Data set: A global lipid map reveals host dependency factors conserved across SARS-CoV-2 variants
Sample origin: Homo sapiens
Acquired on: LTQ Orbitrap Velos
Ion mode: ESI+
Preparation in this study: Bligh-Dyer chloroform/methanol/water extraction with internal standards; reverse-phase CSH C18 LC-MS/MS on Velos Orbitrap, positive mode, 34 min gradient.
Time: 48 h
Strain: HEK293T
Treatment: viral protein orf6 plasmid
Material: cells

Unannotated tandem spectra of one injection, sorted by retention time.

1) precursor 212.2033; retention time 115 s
57.0583 11 / 86.1080 47 / 127.0412 4 / 136.1769 100 / 141.0874 26 / 150.1741 11 / 152.1703 57 / 154.1696 13 / 180.1257 11 / 183.2133 26 /
194.2432 61 / 195.2238 52

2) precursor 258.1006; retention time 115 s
95.0843 2 / 104.8918 2 / 113.1255 2 / 119.1009 2 / 131.0981 2 / 139.9058 2 / 157.1074 2 / 196.7776 2 / 258.0972 100

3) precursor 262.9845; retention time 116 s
105.0278 37 / 151.1602 20 / 161.1784 10 / 162.1039 10 / 180.9889 21 / 192.9849 20 / 221.1506 5 / 226.9009 15 / 234.8304 12 / 245.0336 100

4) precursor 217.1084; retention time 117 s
111.0944 4 / 155.1391 94 / 173.0911 81 / 199.1420 100

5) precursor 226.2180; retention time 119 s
86.1001 46 / 113.0596 11 / 137.1304 17 / 138.1188 89 / 150.1939 93 / 152.0954 15 / 167.1568 64 / 180.1912 100 / 194.2276 69 / 198.2488 99 /
209.2303 98

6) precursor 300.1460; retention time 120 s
111.1284 6 / 129.0002 18 / 131.1108 10 / 207.1410 6 / 239.9135 17 / 243.3021 31 / 244.2784 19 / 257.0222 8 / 281.2596 15 / 283.3144 100

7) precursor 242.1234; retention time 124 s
121.1530 11 / 165.0588 31 / 182.7903 25 / 201.0933 14 / 209.1769 12 / 225.2133 100

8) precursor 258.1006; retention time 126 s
93.1039 2 / 99.9828 2 / 189.1058 2 / 204.1044 2 / 215.2048 2 / 258.0972 100

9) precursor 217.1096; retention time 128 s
129.0845 8 / 137.1007 4 / 155.0666 28 / 158.0300 11 / 173.1296 66 / 199.1286 100

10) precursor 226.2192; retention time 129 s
136.0921 24 / 145.0595 25 / 150.1341 100 / 181.1257 32 / 191.2258 45 / 194.2332 25

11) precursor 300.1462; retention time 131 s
83.0079 8 / 106.0258 7 / 185.2170 12 / 186.1839 10 / 199.2419 6 / 207.1936 5 / 223.2773 8 / 240.2990 16 / 243.2725 26 / 265.2867 10 /
281.2477 24 / 282.3338 55 / 283.2866 100

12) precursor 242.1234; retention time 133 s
180.2013 10 / 182.0849 14 / 207.1484 5 / 214.2549 10 / 224.1837 100 / 225.2101 59

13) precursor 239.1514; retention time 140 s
89.1199 39 / 133.0844 100 / 151.1481 8 / 177.1284 36 / 195.2311 13 / 221.2535 17

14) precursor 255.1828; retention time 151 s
59.0809 10 / 109.0529 39 / 111.1512 18 / 124.9979 18 / 137.1016 8 / 151.1445 4 / 155.1992 23 / 170.1442 6 / 173.1101 9 / 187.0088 49 /
191.2303 16 / 195.2508 6 / 197.0635 3 / 199.1691 5 / 209.2048 14 / 219.2647 48 / 223.2422 13 / 228.1195 8 / 237.2470 100 / 238.2095 20

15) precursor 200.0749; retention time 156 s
58.0780 29 / 72.0276 31 / 138.1411 67 / 140.0437 100 / 142.0137 16 / 147.1547 33 / 154.1810 54 / 158.9268 24 / 164.1092 5

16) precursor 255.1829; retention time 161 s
99.0415 4 / 105.0107 12 / 130.1448 3 / 155.1981 6 / 172.9980 53 / 185.0024 5 / 187.0804 100 / 219.2680 4 / 237.2925 21

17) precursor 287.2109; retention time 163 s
85.1119 9 / 115.0892 6 / 128.0860 11 / 145.0434 7 / 155.1119 80 / 177.0275 64 / 187.0112 15 / 208.1777 6 / 226.2516 62 / 229.1950 14 /
243.2065 35 / 255.2305 100 / 256.7515 4 / 259.2664 14 / 269.3113 54

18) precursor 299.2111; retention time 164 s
81.0982 7 / 118.1203 13 / 153.1095 11 / 155.1909 13 / 193.0951 17 / 198.2349 100 / 199.1895 45 / 209.0866 12 / 211.2206 13 / 213.0460 6 /
225.1413 4 / 226.1068 7 / 228.1847 5 / 229.2543 13 / 236.0907 10 / 238.2946 16 / 239.2706 38 / 241.1389 11 / 243.1610 21 / 249.1113 15 /
253.2168 5 / 256.2130 10 / 268.2637 27 / 270.2674 17 / 271.1856 10 / 280.2317 17 / 281.2335 51 / 282.3425 16

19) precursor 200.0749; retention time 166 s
58.0221 42 / 139.9803 17 / 142.1758 80 / 168.1390 6 / 182.1851 100

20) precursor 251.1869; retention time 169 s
117.0919 4 / 128.9543 100 / 135.0453 7 / 179.0219 4 / 186.8108 4 / 204.0334 5

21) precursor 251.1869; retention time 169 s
59.0828 36 / 81.1094 4 / 91.0360 8 / 115.1133 28 / 117.1204 100 / 125.1443 26 / 129.0160 48 / 133.0169 8 / 175.1819 65 / 190.2450 9 /
191.1006 5 / 208.1639 5

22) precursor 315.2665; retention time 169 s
254.2128 100 / 274.9144 3 / 315.2649 42

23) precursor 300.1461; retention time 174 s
126.0347 7 / 153.0862 4 / 187.2267 4 / 198.1855 29 / 207.1989 5 / 209.0185 9 / 238.2168 4 / 243.2226 11 / 256.2053 6 / 268.3367 26 /
282.3048 19 / 283.1963 100

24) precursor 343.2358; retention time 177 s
199.1578 14 / 201.1605 100 / 268.3158 3 / 282.3267 39 / 283.2662 4 / 325.2912 4

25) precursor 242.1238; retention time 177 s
142.1125 10 / 196.2148 8 / 200.2214 11 / 224.2167 100 / 225.2588 70

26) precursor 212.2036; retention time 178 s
69.0890 11 / 86.0699 30 / 116.1483 17 / 136.1439 32 / 140.1232 19 / 142.1368 100 / 152.1815 13 / 177.8451 26 / 179.2177 46 / 180.1626 7 /
182.0388 4 / 194.1888 68

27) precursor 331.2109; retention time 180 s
81.1129 8 / 99.0146 9 / 100.0010 4 / 140.1239 8 / 172.0442 5 / 176.8674 8 / 178.1456 8 / 185.1302 6 / 191.0073 10 / 193.1089 12 /
249.0916 10 / 253.0542 100 / 255.0057 72 / 262.8916 7 / 268.0831 30 / 270.2042 71 / 271.2750 48 / 273.2789 39 / 275.3433 31 / 289.0726 7 /
295.0966 20 / 296.2690 3 / 313.1664 81

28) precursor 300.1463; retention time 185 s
85.0947 8 / 129.1237 3 / 135.1457 6 / 139.1283 4 / 219.2612 8 / 226.1476 11 / 229.1283 4 / 239.2650 11 / 241.1201 5 / 263.3148 5 /
264.2781 4 / 269.1720 26 / 273.2867 9 / 283.1892 100 / 283.8999 5

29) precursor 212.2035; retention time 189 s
86.0928 100 / 113.0637 17 / 136.0253 71 / 142.1058 30 / 148.1154 6 / 153.1567 56 / 154.1289 17 / 170.1682 13 / 195.1088 65

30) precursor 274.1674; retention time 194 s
125.1072 9 / 137.0253 7 / 156.1666 20 / 164.2133 38 / 210.0089 16 / 221.2532 51 / 223.1449 26 / 232.2334 6 / 239.1414 30 / 256.2695 100 /
257.2053 57
